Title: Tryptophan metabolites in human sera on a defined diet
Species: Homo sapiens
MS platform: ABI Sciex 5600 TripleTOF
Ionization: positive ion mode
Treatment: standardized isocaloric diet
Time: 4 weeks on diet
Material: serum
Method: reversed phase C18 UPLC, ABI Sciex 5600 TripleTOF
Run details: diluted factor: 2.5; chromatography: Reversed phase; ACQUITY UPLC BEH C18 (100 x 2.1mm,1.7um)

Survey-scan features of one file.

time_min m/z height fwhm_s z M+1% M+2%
14.07 445.336 5.2e2 23 - - -
14.07 226.242 3.7e2 12 - - -
14.07 353.276 3.7e2 21 - - -
14.11 270.238 8.6e2 14 - - -
14.11 313.311 8.1e2 9 - - -
14.11 276.667 6.3e2 11 2 38 -
14.11 292.689 5.4e2 11 - - -
14.11 236.228 3.6e2 11 - - -
14.11 498.058 3.4e2 16 - - -
14.15 277.665 2.8e2 18 - - -
14.18 459.309 7.1e2 23 - - -
14.18 214.240 5.5e2 14 - - -
14.18 337.273 1.7e2 18 - - -
14.22 465.363 1.0e3 14 - - -
14.22 276.265 1.0e3 9 - - -
14.22 421.848 8.9e2 11 2 49 -
14.22 122.107 7.5e2 14 - - -
14.22 240.127 6.5e2 14 - - -
14.22 255.262 6.3e2 11 - - -
14.22 399.320 4.5e2 16 - - -
14.22 80.055 3.7e2 14 - - -
14.22 413.836 3.5e2 11 - - -
14.22 124.098 3.5e2 14 - - -
14.22 447.346 3.4e2 18 - - -
14.22 256.259 2.5e2 21 - - -
14.22 217.205 1.3e2 28 - - -
14.26 313.274 1.0e3 9 - - -
14.26 467.427 9.8e2 9 - - -
14.26 391.408 9.7e2 11 1 30 -
14.26 245.254 7.5e2 25 - - -
14.26 304.262 7.1e2 16 - - -
14.26 445.324 6.8e2 9 - - -
14.26 253.245 6.2e2 11 - - -
14.26 473.356 4.3e2 16 - - -
14.26 226.206 4.0e2 9 - - -
14.26 484.384 3.3e2 25 - - -
14.26 359.339 3.0e2 9 - - -
14.26 227.225 2.5e2 14 - - -
14.26 195.123 2.4e2 14 - - -
14.26 409.418 2.2e2 21 - - -
14.26 459.403 1.6e2 16 - - -
14.26 386.362 1.6e2 18 - - -
14.26 262.180 1.4e2 14 - - -
14.26 240.225 1.2e2 14 - - -
14.30 488.391 9.5e2 14 - - -
14.30 342.823 8.8e2 11 - - -
14.30 334.292 8.4e2 11 - - -
14.30 356.277 7.2e2 9 - - -
14.30 236.189 7.1e2 7 - - -
14.30 449.419 5.8e2 14 - - -
14.30 497.919 5.3e2 21 - - -
14.30 423.396 4.5e2 11 - - -
14.30 165.129 3.1e2 9 - - -
14.30 210.171 2.7e2 11 - - -
14.30 153.106 2.0e2 32 - - -
14.34 279.264 1.2e3 14 - - -
14.34 91.061 8.9e2 9 - - -
14.34 395.288 8.8e2 12 - - -
14.34 445.380 8.6e2 18 - - -
14.34 477.379 6.3e2 14 - - -
14.34 212.188 6.2e2 12 - - -
14.34 380.295 5.7e2 16 - - -
14.34 455.396 5.1e2 9 - - -
14.34 483.914 4.3e2 14 - - -
14.34 338.272 4.2e2 14 - - -
14.34 204.158 4.1e2 11 - - -
14.34 317.250 3.9e2 9 - - -
14.34 195.158 3.2e2 9 - - -
14.34 193.143 2.8e2 14 - - -
14.34 492.430 2.6e2 16 - - -
14.34 292.260 1.8e2 32 - - -
14.34 147.130 1.6e2 18 - - -
14.34 300.180 1.4e2 16 - - -
14.34 365.313 1.4e2 14 - - -
14.38 219.198 7.9e2 11 - - -
14.38 475.401 7.6e2 16 - - -
14.41 417.390 8.1e2 18 - - -
14.45 283.432 8.9e2 14 - - -
14.45 472.890 8.5e2 14 2 65 -
14.45 464.878 4.8e2 18 - - -
14.45 399.359 3.8e2 18 - - -
14.45 453.886 3.8e2 9 - - -
14.45 455.331 3.7e2 21 - - -
14.45 343.374 2.8e2 21 - - -
14.45 403.329 2.4e2 30 - - -
14.49 306.314 7.1e2 9 - - -
14.49 420.371 3.0e2 39 - - -
14.49 477.453 2.0e2 41 - - -
14.49 387.304 1.8e2 21 - - -
14.53 205.109 1.1e3 9 - - -
14.53 155.122 8.9e2 9 - - -
14.53 279.192 8.3e2 28 1 19 -
14.53 453.852 6.5e2 14 2 84 -
14.53 291.303 4.6e2 21 - - -
14.53 225.209 4.6e2 14 - - -
14.53 186.078 4.3e2 55 - - -
14.53 188.148 3.5e2 7 - - -
14.53 171.119 1.7e2 23 - - -
14.57 286.273 1.1e3 12 - - -
14.57 277.248 5.0e2 16 - - -
14.57 450.875 4.6e2 14 - - -
14.57 295.263 4.2e2 14 - - -
14.57 491.362 3.7e2 18 - - -
14.57 335.302 2.5e2 28 - - -
14.57 359.339 2.4e2 23 - - -
14.57 443.371 2.4e2 23 - - -
14.57 377.316 1.5e2 21 - - -
14.61 354.238 9.9e2 12 1 34 46
14.61 239.265 9.6e2 12 - - -
14.61 442.360 9.1e2 16 2 35 -
14.61 473.354 8.4e2 14 - - -
14.61 441.355 8.3e2 18 - - -
14.61 342.823 8.2e2 18 - - -
14.61 489.422 7.7e2 14 1 32 -
14.61 252.261 7.7e2 16 - - -
14.61 369.243 6.0e2 14 - - -
14.61 467.360 5.9e2 21 - - -
14.61 371.148 5.6e2 14 - - -
14.61 261.179 5.3e2 28 - - -
14.61 317.247 4.4e2 9 - - -
14.61 367.292 4.2e2 9 - - -
14.61 315.216 3.4e2 30 - - -
14.61 295.231 3.2e2 9 - - -
14.61 417.355 3.1e2 14 - - -
14.61 317.285 2.9e2 14 - - -
14.61 235.232 2.8e2 18 - - -
14.61 55.011 2.3e2 53 - - -
14.61 336.168 2.3e2 32 - - -
14.61 375.340 2.2e2 14 - - -
14.61 379.328 2.0e2 18 - - -
14.61 379.295 1.7e2 21 - - -
14.61 327.235 1.7e2 21 - - -
14.61 69.999 1.5e2 41 - - -
14.61 370.305 1.5e2 12 - - -
14.61 130.062 1.4e2 41 - - -
14.64 250.207 1.3e3 9 - - -
14.64 389.318 1.2e3 28 1 32 -
14.64 343.831 5.6e2 30 2 33 -
14.64 460.386 4.5e2 14 - - -
14.64 482.333 4.1e2 14 - - -
14.64 420.346 4.1e2 14 1 42 -
14.64 361.319 3.8e2 16 - - -
14.64 343.268 3.1e2 16 - - -
14.64 267.264 2.4e2 14 - - -
14.64 355.155 1.4e2 11 - - -
14.64 111.126 1.3e2 34 - - -
14.68 209.177 1.2e3 21 - - -
14.68 223.194 1.1e3 18 1 20 -
14.68 67.033 8.9e2 30 - - -
14.68 490.351 8.4e2 23 - - -
14.68 104.116 8.0e2 16 - - -
14.68 270.275 7.5e2 14 - - -
14.68 124.098 5.6e2 46 - - -
14.68 52.021 5.4e2 39 - - -
14.68 211.192 5.2e2 9 - - -
14.68 53.016 5.0e2 30 - - -
14.68 409.349 4.5e2 21 - - -
14.68 80.055 4.3e2 25 - - -
14.68 494.391 3.7e2 14 - - -
14.68 205.180 3.0e2 32 - - -
14.68 98.969 2.9e2 39 - - -
14.68 397.241 1.7e2 18 - - -
14.72 469.388 7.2e2 37 - - -
14.72 348.295 5.8e2 9 - - -
14.72 332.298 4.2e2 21 - - -
14.72 294.276 3.5e2 7 - - -
14.72 431.838 3.1e2 18 - - -
14.72 315.297 1.5e2 28 - - -
14.76 165.144 1.0e3 14 - - -
14.76 278.243 1.0e3 11 - - -
14.76 170.172 8.4e2 14 - - -
14.76 192.157 7.3e2 21 - - -
14.76 147.131 6.1e2 9 - - -
14.76 153.143 4.4e2 14 - - -
14.76 255.226 3.7e2 23 - - -
14.76 427.350 3.5e2 18 - - -
14.76 428.857 2.8e2 14 2 73 -
14.76 466.018 1.9e2 14 - - -
14.76 329.812 1.6e2 32 - - -
14.76 337.271 1.6e2 11 - - -
14.80 240.223 1.3e3 16 - - -
14.80 483.441 8.1e2 14 - - -
14.80 219.199 6.5e2 18 - - -
14.80 495.300 6.3e2 14 - - -
14.80 393.346 4.9e2 32 - - -
14.80 311.217 3.9e2 11 - - -
14.80 463.398 3.7e2 34 - - -
14.80 429.390 3.6e2 16 - - -
14.80 383.348 3.3e2 9 - - -
14.80 371.210 3.0e2 23 - - -
14.80 263.218 2.4e2 14 - - -
14.80 433.422 1.9e2 18 - - -
14.80 189.184 1.7e2 14 - - -
14.80 337.319 1.5e2 16 - - -
14.80 357.347 1.4e2 28 - - -
14.80 362.315 1.3e2 11 - - -
14.80 188.075 9.1e1 21 - - -
14.84 491.327 1.2e3 11 - - -
14.84 222.206 1.1e3 14 - - -
14.84 211.192 9.9e2 7 - - -
14.84 385.355 8.0e2 11 - - -
14.84 387.298 6.3e2 14 - - -
14.84 452.371 6.2e2 9 - - -
14.84 336.320 6.2e2 53 2 48 -
14.84 229.225 5.9e2 18 - - -
14.84 198.206 5.4e2 21 - - -
14.84 365.317 3.9e2 16 - - -
14.84 321.281 3.9e2 18 - - -
14.84 163.164 3.6e2 9 - - -
14.84 313.183 3.3e2 21 - - -
14.84 445.388 2.5e2 11 - - -
14.84 343.174 2.0e2 11 - - -
14.84 150.143 2.0e2 32 - - -
14.84 482.911 1.8e2 14 - - -
14.84 239.115 1.7e2 11 - - -
14.87 494.424 1.2e3 7 - - -
14.87 121.112 5.7e2 9 - - -
14.87 149.111 5.7e2 16 - - -
14.87 323.296 4.2e2 28 - - -
14.87 459.310 3.8e2 37 - - -
14.87 181.177 3.6e2 11 - - -
14.87 276.265 3.6e2 28 - - -
14.87 444.389 2.7e2 18 - - -
14.87 151.126 2.2e2 14 - - -
14.91 133.113 6.4e2 16 - - -
14.91 251.229 5.3e2 14 - - -
14.91 137.146 4.6e2 25 - - -
14.91 308.289 4.5e2 23 - - -
14.91 485.379 4.0e2 30 - - -
14.91 97.073 3.9e2 18 - - -
14.91 167.087 2.2e2 48 - - -
14.95 395.151 6.9e2 12 - - -
14.95 240.259 6.5e2 7 - - -
14.95 283.258 4.5e2 14 - - -
14.95 241.280 1.8e2 129 - - -
14.95 443.297 1.2e2 16 - - -
14.99 123.128 1.0e3 9 - - -
14.99 119.096 1.0e3 7 - - -
14.99 117.081 9.1e2 7 - - -
14.99 147.131 8.8e2 9 - - -
14.99 114.101 8.4e2 12 - - -
14.99 296.294 7.2e2 12 - - -
14.99 85.071 6.1e2 12 - - -
14.99 351.177 5.1e2 28 - - -
14.99 123.092 2.1e2 23 - - -
14.99 255.261 1.5e2 21 - - -
15.03 324.329 1.2e3 9 - - -
15.07 122.107 1.1e3 46 - - -
15.07 479.325 8.4e2 9 - - -
15.07 239.265 6.9e2 9 - - -
15.07 452.371 6.3e2 11 - - -
15.07 479.900 4.2e2 14 - - -
15.07 485.371 3.8e2 18 - - -
15.07 253.245 2.8e2 14 - - -
15.07 173.096 2.3e2 39 - - -
15.07 136.126 2.3e2 41 - - -
15.07 300.180 1.9e2 39 - - -
15.07 335.296 1.4e2 16 - - -
15.07 337.324 9.7e1 11 - - -
15.10 281.696 1.0e3 11 - - -
15.10 178.139 9.0e2 9 - - -
15.10 156.154 7.3e2 9 - - -
15.10 139.125 5.8e2 16 - - -
15.10 482.879 5.5e2 14 - - -
15.10 451.362 5.5e2 16 - - -
15.10 491.364 5.3e2 14 - - -
15.10 395.379 3.2e2 23 - - -
15.10 471.889 2.0e2 14 - - -
15.10 371.310 1.9e2 23 - - -
15.10 498.395 1.6e2 9 - - -
15.10 339.386 1.5e2 16 - - -
15.14 343.329 1.3e3 16 - - -
15.14 385.305 1.1e3 9 - - -
15.14 460.361 1.0e3 9 2 45 -
15.14 67.033 5.5e2 16 - - -
15.14 457.884 4.0e2 11 2 51 -
15.14 469.381 3.2e2 14 - - -
15.14 369.362 3.2e2 18 - - -
15.14 387.306 2.9e2 18 - - -
15.14 355.330 2.2e2 25 - - -
15.14 393.259 2.0e2 39 - - -
15.14 221.178 1.6e2 9 - - -
15.14 84.003 1.2e2 18 - - -
15.14 302.282 1.2e2 16 - - -
15.18 323.260 1.0e3 9 - - -
15.18 317.247 8.1e2 14 - - -
15.18 180.118 5.9e2 25 - - -
15.18 261.251 4.0e2 16 - - -
15.18 411.373 3.9e2 18 - - -
15.18 300.265 3.2e2 25 - - -
15.18 361.316 2.8e2 18 - - -
15.18 266.284 2.8e2 18 - - -
15.18 438.376 2.0e2 11 - - -
15.18 433.354 2.0e2 16 - - -
15.18 390.320 1.8e2 16 - - -
15.18 463.436 1.3e2 28 - - -
15.22 67.059 1.3e3 7 - - -
15.22 330.304 9.7e2 12 - - -
15.22 91.061 4.8e2 16 - - -
15.22 343.291 4.7e2 14 - - -
15.22 257.204 2.3e2 9 - - -
15.22 339.329 1.7e2 16 - - -
15.26 294.278 8.5e2 12 - - -
15.26 150.103 7.7e2 12 - - -
15.26 237.248 6.5e2 7 - - -
15.26 420.288 4.2e2 18 - - -
15.26 421.294 2.3e2 11 - - -
15.26 262.254 1.9e2 14 - - -
15.26 429.317 1.8e2 18 - - -
15.26 211.192 1.2e2 14 - - -
15.26 369.318 1.2e2 21 - - -
15.26 441.293 1.2e2 18 - - -
15.26 277.213 9.4e1 18 - - -
15.30 281.281 1.1e3 11 - - -
15.30 461.385 4.1e2 23 1 36 -
15.30 403.407 3.2e2 25 - - -
15.30 431.443 2.5e2 23 - - -
15.30 174.650 1.7e2 14 - - -
15.30 475.361 1.6e2 23 - - -
15.30 465.422 1.6e2 21 - - -
15.30 366.278 1.5e2 14 - - -
15.30 200.192 1.1e2 9 - - -
15.33 315.293 1.3e3 14 2 38 -
15.33 275.305 9.8e2 11 1 23 -
15.33 345.280 5.3e2 16 - - -
15.33 416.368 5.1e2 9 - - -
15.33 247.270 4.7e2 11 - - -
15.33 417.388 3.6e2 28 - - -
15.33 229.169 3.6e2 16 - - -
15.33 249.213 2.7e2 23 - - -
15.33 451.434 2.5e2 21 - - -
15.33 470.395 2.5e2 28 - - -
15.33 401.389 2.4e2 14 - - -
15.33 439.399 2.2e2 14 - - -
15.33 385.361 2.1e2 12 - - -
15.33 467.373 2.0e2 14 - - -
15.33 226.242 2.0e2 12 - - -
15.33 270.309 1.5e2 34 - - -
15.37 349.316 7.8e2 9 - - -
15.37 223.194 7.0e2 18 - - -
15.37 315.793 4.2e2 14 - - -
15.37 117.080 3.6e2 11 - - -
15.37 347.302 3.5e2 23 - - -
15.37 453.341 3.2e2 21 - - -
15.37 465.373 2.6e2 18 - - -
15.37 459.363 2.4e2 14 - - -
15.37 415.407 1.8e2 9 - - -
15.37 438.344 1.8e2 16 - - -
15.37 421.384 1.7e2 9 - - -
15.37 446.495 1.5e2 11 - - -
15.41 341.347 1.1e3 14 - - -
15.41 485.390 8.6e2 11 - - -
15.41 383.333 7.3e2 11 - - -
15.41 497.408 2.9e2 14 - - -
15.41 461.424 1.0e2 23 - - -
15.45 290.684 9.4e2 9 - - -
15.45 487.345 3.5e2 9 - - -
15.45 273.707 2.5e2 9 - - -
15.49 422.845 3.9e2 9 2 74 -
15.49 104.116 2.5e2 11 - - -
15.49 310.245 2.2e2 14 - - -
15.53 67.033 6.2e2 18 - - -
15.53 309.241 6.2e2 18 - - -
15.53 237.249 3.4e2 9 - - -
15.53 313.182 2.5e2 32 - - -
15.53 467.432 2.1e2 25 - - -
15.53 205.180 1.7e2 7 - - -
15.53 219.234 1.6e2 14 - - -
15.53 293.282 1.6e2 28 - - -
15.53 421.421 1.5e2 18 - - -
15.56 209.213 9.3e2 18 - - -
15.56 335.166 7.6e2 69 1 29 -
15.56 435.328 5.3e2 21 - - -
15.56 493.341 4.5e2 9 - - -
15.56 205.108 2.5e2 120 - - -
15.56 391.405 2.4e2 25 - - -
15.56 395.329 2.4e2 9 - - -
15.56 394.348 1.8e2 21 - - -
15.56 257.205 1.7e2 23 - - -
15.56 441.304 1.6e2 16 - - -
15.56 480.374 1.6e2 18 - - -
15.56 195.143 1.5e2 14 - - -
15.56 380.293 1.5e2 16 - - -
15.56 389.350 1.4e2 18 - - -
15.56 363.297 1.3e2 28 - - -
15.56 325.202 1.3e2 41 - - -
15.56 220.205 1.2e2 16 - - -
15.56 448.361 1.2e2 18 - - -
15.56 239.117 1.0e2 11 - - -
15.60 416.353 1.1e3 7 1 35 -
15.60 468.449 5.8e2 11 - - -
15.60 327.267 5.7e2 16 1 23 -
15.60 395.264 4.1e2 16 - - -
15.60 424.416 3.2e2 21 - - -
15.60 363.356 2.9e2 11 - - -
15.60 336.221 2.6e2 16 - - -
15.60 361.319 2.5e2 16 - - -
15.60 490.423 2.4e2 14 - - -
15.60 477.381 2.3e2 16 - - -
15.60 350.244 2.2e2 21 - - -
